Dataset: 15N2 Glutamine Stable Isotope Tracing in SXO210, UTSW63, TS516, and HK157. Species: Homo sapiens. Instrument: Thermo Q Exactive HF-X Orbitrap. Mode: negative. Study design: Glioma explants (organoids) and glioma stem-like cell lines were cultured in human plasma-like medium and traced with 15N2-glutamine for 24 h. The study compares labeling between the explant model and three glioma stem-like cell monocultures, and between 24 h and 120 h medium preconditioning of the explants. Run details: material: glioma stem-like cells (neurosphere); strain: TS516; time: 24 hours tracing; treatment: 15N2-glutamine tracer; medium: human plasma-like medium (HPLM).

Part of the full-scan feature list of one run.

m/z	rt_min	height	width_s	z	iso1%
311.295	1.81	1.4e5	10	-	-
462.299	1.81	1.3e5	34	-	-
129.055	1.83	7.8e5	8	-	-
197.049	1.83	3.8e5	7	-	-
185.027	1.83	3.6e5	8	-	-
174.007	1.83	3.2e5	47	-	-
158.975	1.83	2.0e5	5	-	-
165.013	1.83	1.9e5	140	-	-
285.126	1.85	7.8e5	13	-	-
121.031	1.85	5.5e5	21	-	-
280.132	1.85	3.2e5	6	-	-
251.032	1.85	2.7e5	166	-	-
136.943	1.85	2.5e5	35	-	-
249.078	1.85	2.0e5	18	-	-
209.029	1.85	1.9e5	64	-	-
167.020	1.85	1.8e5	41	-	-
159.102	1.85	1.7e5	3	-	-
282.252	1.85	1.3e5	14	-	-
252.016	1.85	1.2e5	3	-	-
264.158	1.87	6.3e5	8	-	-
94.963	1.87	1.8e5	25	-	-
116.928	1.87	1.8e5	13	-	-
211.964	1.87	1.1e5	14	-	-
136.991	1.87	1.1e5	11	-	-
138.002	1.87	8.6e4	128	-	-
224.165	1.87	6.7e4	5	-	-
108.983	1.87	5.7e4	32	-	-
241.072	1.89	4.7e5	15	2	23
225.149	1.89	3.7e5	9	1	20
436.283	1.89	1.9e5	38	-	-
236.096	1.89	1.2e5	8	-	-
300.134	1.89	1.0e5	6	-	-
185.014	1.89	9.4e4	13	-	-
215.092	1.89	7.5e4	9	-	-
791.564	1.89	6.7e4	11	-	-
140.986	1.89	6.2e4	10	-	-
481.313	1.89	5.9e4	10	-	-
223.030	1.89	4.8e4	42	-	-
242.245	1.91	2.9e5	9	-	-
125.996	1.91	2.7e5	6	-	-
195.042	1.91	2.1e5	131	-	-
452.278	1.91	1.7e5	19	-	-
524.299	1.91	1.3e5	18	-	-
181.035	1.91	1.3e5	128	-	-
242.108	1.91	1.3e5	9	-	-
139.938	1.91	1.3e5	10	-	-
167.002	1.91	1.3e5	5	-	-
258.171	1.91	1.1e5	7	-	-
314.197	1.91	1.1e5	8	-	-
224.034	1.91	1.0e5	117	-	-
700.529	1.91	9.6e4	13	-	-
317.091	1.91	9.4e4	5	-	-
141.923	1.91	7.6e4	13	-	-
187.097	1.91	6.7e4	13	-	-
225.007	1.91	6.5e4	8	-	-
449.249	1.91	6.2e4	7	-	-
78.959	1.91	5.2e4	6	-	-
171.031	1.91	4.4e4	13	-	-
366.049	1.92	9.7e5	202	-	-
199.007	1.92	5.4e5	6	-	-
248.581	1.92	5.0e5	16	-	-
188.951	1.92	4.0e5	6	-	-
391.285	1.92	2.6e5	11	1	21
168.031	1.92	2.2e5	133	-	-
190.948	1.92	2.1e5	5	-	-
163.015	1.92	2.0e5	6	-	-
232.924	1.92	1.8e5	18	-	-
272.032	1.92	1.7e5	21	-	-
358.223	1.92	1.7e5	8	-	-
312.172	1.92	1.4e5	9	-	-
213.018	1.92	1.3e5	56	-	-
155.035	1.92	1.1e5	6	-	-
599.320	1.92	1.1e5	8	-	-
165.019	1.92	1.0e5	21	-	-
154.087	1.92	9.9e4	7	-	-
193.026	1.92	9.5e4	25	-	-
301.159	1.92	9.2e4	6	-	-
237.124	1.92	9.1e4	8	-	-
283.048	1.92	8.4e4	9	-	-
158.911	1.92	8.3e4	11	-	-
180.024	1.92	8.2e4	9	-	-
714.507	1.92	7.7e4	8	-	-
277.184	1.92	7.3e4	9	-	-
188.010	1.92	6.9e4	34	-	-
812.544	1.92	6.2e4	13	-	-
844.607	1.92	6.0e4	9	-	-
743.543	1.92	6.0e4	15	-	-
233.041	1.92	5.9e4	7	-	-
814.560	1.92	5.6e4	14	-	-
99.009	1.92	5.6e4	29	-	-
199.090	1.94	4.5e5	11	2	18
157.087	1.94	3.6e5	8	-	-
93.034	1.94	2.8e5	5	-	-
190.016	1.94	2.8e5	13	-	-
181.063	1.94	1.5e5	7	-	-
199.097	1.94	1.2e5	7	-	-
193.080	1.94	1.2e5	8	-	-
87.020	1.94	1.1e5	97	-	-
204.005	1.94	1.0e5	11	-	-
716.524	1.94	9.2e4	10	-	-
187.134	1.94	8.7e4	10	-	-
203.056	1.94	8.1e4	8	-	-
250.039	1.94	7.6e4	7	-	-
787.533	1.94	6.5e4	16	-	-
145.050	1.94	5.8e4	13	-	-
437.286	1.94	5.5e4	7	-	-
109.025	1.94	5.4e4	93	-	-
211.965	1.94	5.2e4	8	-	-
127.999	1.94	5.2e4	8	-	-
155.037	1.94	4.3e4	9	-	-
163.076	1.96	5.2e5	6	-	-
217.026	1.96	4.6e5	13	-	-
385.172	1.96	1.4e5	8	-	-
183.102	1.96	1.1e5	7	-	-
234.064	1.96	1.0e5	9	-	-
299.197	1.96	1.0e5	7	-	-
212.078	1.96	9.8e4	112	-	-
149.060	1.96	8.5e4	7	-	-
209.012	1.96	8.2e4	9	-	-
299.026	1.96	7.1e4	9	-	-
247.072	1.96	6.4e4	7	-	-
212.015	1.96	5.0e4	15	-	-
245.021	1.96	4.6e4	7	-	-
160.512	1.96	4.5e4	13	-	-
170.997	1.96	4.4e4	21	-	-
371.156	1.98	1.8e5	6	-	-
316.213	1.98	1.1e5	11	-	-
79.957	1.98	9.7e4	10	-	-
186.072	1.98	8.9e4	5	-	-
240.101	1.98	8.0e4	5	-	-
143.035	1.98	5.4e4	97	-	-
172.098	1.98	5.1e4	6	-	-
168.985	2.00	1.1e5	14	-	-
178.067	2.00	9.0e4	6	-	-
164.035	2.00	9.0e4	7	-	-
360.239	2.00	8.8e4	10	-	-
176.010	2.00	5.9e4	20	-	-
87.045	2.02	9.6e5	18	-	-
121.040	2.02	6.2e5	6	-	-
224.021	2.02	5.1e5	264	-	-
422.327	2.02	1.5e5	21	1	27
95.025	2.02	7.6e4	31	-	-
384.957	2.02	6.5e4	17	-	-
296.006	2.02	6.5e4	19	-	-
73.018	2.02	6.4e4	8	-	-
230.032	2.02	5.7e4	30	-	-
72.009	2.04	1.9e5	13	-	-
159.031	2.04	1.1e5	16	-	-
167.010	2.04	5.6e4	7	-	-
101.080	2.04	4.7e4	6	-	-
134.047	2.06	2.3e5	17	-	-
148.015	2.06	1.5e5	74	-	-
134.996	2.06	1.1e5	9	-	-
384.959	2.06	9.1e4	16	-	-
185.014	2.06	6.6e4	10	-	-
135.945	2.10	8.9e5	7	-	-
169.029	2.10	1.8e5	48	-	-
386.977	2.10	4.3e4	14	-	-
169.031	2.12	1.6e5	13	-	-
199.951	2.12	1.1e5	12	-	-
212.016	2.12	5.4e4	9	-	-
74.025	2.15	4.4e4	66	-	-
168.993	2.17	9.0e4	43	-	-
384.985	2.17	8.2e4	20	-	-
129.030	2.17	7.4e4	84	-	-
140.986	2.17	4.8e4	10	-	-
89.043	2.17	4.5e4	38	-	-
158.970	2.19	4.8e4	103	-	-
168.991	2.21	1.7e5	5	-	-
168.994	2.21	8.8e4	8	-	-
384.986	2.21	8.0e4	21	-	-
321.028	2.21	6.6e4	66	-	-
138.941	2.21	5.4e4	16	-	-
279.056	2.21	4.4e4	35	-	-
125.035	2.23	2.2e5	37	-	-
168.949	2.23	1.5e5	16	-	-
277.059	2.23	1.3e5	37	-	-
301.104	2.23	7.1e4	34	-	-
136.045	2.23	6.1e4	23	-	-
174.964	2.23	5.3e4	13	-	-
196.900	2.25	5.8e4	90	-	-
135.971	2.25	4.5e4	16	-	-
88.048	2.27	4.8e4	66	-	-
241.083	2.29	3.5e5	35	-	-
385.113	2.29	9.0e4	29	-	-
160.949	2.29	6.7e4	78	-	-
185.058	2.29	4.5e4	12	-	-
181.015	2.31	8.6e5	91	1	9
213.018	2.31	1.2e5	14	-	-
116.962	2.31	5.0e4	13	-	-
198.965	2.31	4.6e4	19	-	-
76.970	2.37	9.9e5	8	-	-
124.996	2.37	1.3e5	9	-	-
125.025	2.39	2.0e5	19	-	-
124.996	2.39	1.3e5	20	-	-
212.016	2.39	8.3e4	20	-	-
100.961	2.41	3.2e5	15	-	-
384.960	2.43	1.1e5	9	-	-
96.977	2.45	2.2e5	15	-	-
248.581	2.45	4.9e4	20	-	-
